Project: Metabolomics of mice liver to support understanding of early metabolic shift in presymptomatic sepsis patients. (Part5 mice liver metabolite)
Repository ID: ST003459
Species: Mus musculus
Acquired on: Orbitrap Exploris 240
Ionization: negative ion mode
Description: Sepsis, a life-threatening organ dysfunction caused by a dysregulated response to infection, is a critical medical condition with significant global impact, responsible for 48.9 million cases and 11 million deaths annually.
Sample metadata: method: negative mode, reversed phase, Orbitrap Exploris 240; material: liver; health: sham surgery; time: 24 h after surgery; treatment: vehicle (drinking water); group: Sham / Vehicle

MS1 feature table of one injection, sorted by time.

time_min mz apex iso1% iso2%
5.84 322.003 5.8e4 - -
5.85 366.016 1.9e5 - -
5.85 355.987 1.4e5 - -
5.85 847.407 9.3e4 43 -
5.85 344.182 5.8e4 - -
5.85 357.984 4.5e4 - -
5.85 347.955 4.5e4 - -
5.86 371.230 2.7e5 - -
5.86 327.986 2.6e5 - -
5.86 301.050 1.7e5 - -
5.86 492.145 1.5e5 - -
5.86 291.021 1.4e5 - -
5.86 326.998 1.3e5 - -
5.86 300.042 1.1e5 - -
5.86 269.112 9.9e4 - -
5.86 429.199 8.7e4 - -
5.86 290.013 8.4e4 - -
5.86 446.980 7.1e4 - -
5.86 328.995 6.8e4 - -
5.86 303.050 6.5e4 - -
5.86 348.996 6.2e4 - -
5.86 317.093 6.0e4 - -
5.86 369.037 5.6e4 - -
5.86 344.051 5.5e4 - -
5.86 359.025 4.5e4 - -
5.87 102.949 3.1e5 - -
5.87 670.301 8.0e4 - -
5.87 233.097 5.5e4 - -
5.88 288.157 2.0e5 - -
5.88 345.128 1.9e5 - -
5.88 356.000 1.8e5 37 63
5.88 304.130 1.7e5 - -
5.88 324.133 1.4e5 - -
5.88 402.149 1.1e5 - -
5.88 322.020 9.8e4 - -
5.88 331.060 9.7e4 - -
5.89 587.246 1.0e5 - -
5.89 151.884 4.3e4 - -
5.91 279.084 1.9e5 - -
5.91 459.171 1.9e5 - -
